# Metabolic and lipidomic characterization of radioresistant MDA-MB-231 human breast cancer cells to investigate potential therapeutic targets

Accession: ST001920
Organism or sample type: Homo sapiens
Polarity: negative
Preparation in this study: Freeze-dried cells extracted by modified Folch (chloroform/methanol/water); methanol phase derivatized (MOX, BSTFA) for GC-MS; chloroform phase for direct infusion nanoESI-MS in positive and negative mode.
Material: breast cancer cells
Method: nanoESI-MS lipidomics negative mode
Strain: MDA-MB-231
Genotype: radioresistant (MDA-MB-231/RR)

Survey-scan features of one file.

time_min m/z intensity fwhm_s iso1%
1.23 818.4 6.6e3 3 -
1.23 593.7 6.2e3 1 -
1.23 790.4 4.7e3 8 -
1.23 615.0 4.2e3 7 -
1.23 591.6 3.6e3 3 -
1.23 593.2 3.3e3 10 -
1.23 1086.5 3.1e3 13 58
1.23 764.7 2.9e3 1 -
1.23 537.8 5.0e3 3 -
1.23 582.1 4.7e3 3 -
1.23 557.9 4.3e3 12 -
1.23 767.6 3.0e3 2 -
1.23 666.2 3.9e3 4 -
1.23 1065.4 3.9e3 8 -
1.23 620.1 2.7e3 4 -
1.23 628.2 2.7e3 8 -
1.23 883.6 2.7e3 4 -
1.23 718.5 6.8e3 10 -
1.23 587.7 5.9e3 6 -
1.23 511.1 5.5e3 7 -
1.23 596.4 5.2e3 3 -
1.23 614.3 4.6e3 7 -
1.23 630.1 3.6e3 6 -
1.23 533.0 3.1e3 12 -
1.24 596.2 6.1e3 9 -
1.24 834.5 4.0e3 6 -
1.24 776.6 3.3e3 4 -
1.24 767.5 3.2e3 7 -
1.24 743.6 2.8e3 2 -
1.24 1042.0 2.7e3 2 75
1.24 616.2 7.1e3 4 -
1.24 578.6 5.3e3 2 -
1.24 1067.4 4.4e3 5 -
1.24 550.1 4.4e3 12 -
1.24 606.3 4.1e3 7 -
1.24 783.8 3.7e3 2 -
1.24 791.4 2.8e3 4 -
1.24 1088.1 2.7e3 5 -
1.24 580.1 4.6e3 2 -
1.24 762.4 3.7e3 8 -
1.24 548.9 3.2e3 6 -
1.24 590.2 5.1e3 4 60
1.24 599.6 3.5e3 3 -
1.24 837.5 2.7e3 7 -
1.25 808.9 5.5e3 7 -
1.25 612.9 4.8e3 4 -
1.25 744.6 3.5e3 5 -
1.25 618.1 3.2e3 4 -
1.25 719.6 4.2e3 7 -
1.25 591.1 3.6e3 10 -
1.25 597.3 3.1e3 3 -
1.25 793.4 3.0e3 12 64
1.25 634.8 2.9e3 7 -
1.25 548.0 2.7e3 9 -
1.25 538.4 5.8e3 6 -
1.25 805.9 4.9e3 12 -
1.25 511.3 4.5e3 2 -
1.25 693.5 3.3e3 5 -
1.25 1067.9 3.2e3 7 -
1.25 616.6 3.1e3 2 -
1.25 886.6 6.2e3 8 -
1.25 748.6 6.2e3 2 38
1.25 557.2 5.5e3 6 -
1.25 1040.6 4.2e3 8 -
1.25 774.4 4.2e3 3 -
1.25 790.7 3.6e3 1 -
1.25 556.3 3.6e3 6 -
1.25 591.8 3.4e3 2 -
1.25 641.1 3.3e3 7 -
1.25 1037.5 3.0e3 6 -
1.25 612.4 5.6e3 1 -
1.25 576.2 4.5e3 4 -
1.25 632.9 3.9e3 3 -
1.25 581.4 3.7e3 1 -
1.25 1012.5 2.8e3 6 -
1.25 637.1 2.7e3 5 -
1.26 590.0 5.3e3 6 -
1.26 836.6 3.4e3 2 -
1.26 659.4 3.2e3 1 -
1.26 1014.6 2.9e3 6 -
1.26 804.4 2.7e3 5 -
1.26 578.0 6.9e3 5 -
1.26 819.4 4.5e3 7 -
1.26 568.5 4.0e3 1 -
1.26 1065.0 3.5e3 11 -
1.26 746.3 2.7e3 2 -
1.26 638.3 2.7e3 2 -
1.26 785.1 6.1e3 4 -
1.26 617.0 4.1e3 7 -
1.26 722.5 3.5e3 6 -
1.26 1066.9 3.5e3 8 -
1.26 581.2 3.5e3 8 -
1.26 640.0 3.4e3 6 -
1.26 777.5 3.3e3 3 -
1.26 1087.5 2.9e3 3 -
1.26 640.6 2.8e3 1 -
1.26 783.3 2.7e3 5 -
1.26 580.0 4.2e3 4 -
1.26 863.6 3.9e3 4 -
1.26 632.4 3.6e3 3 -
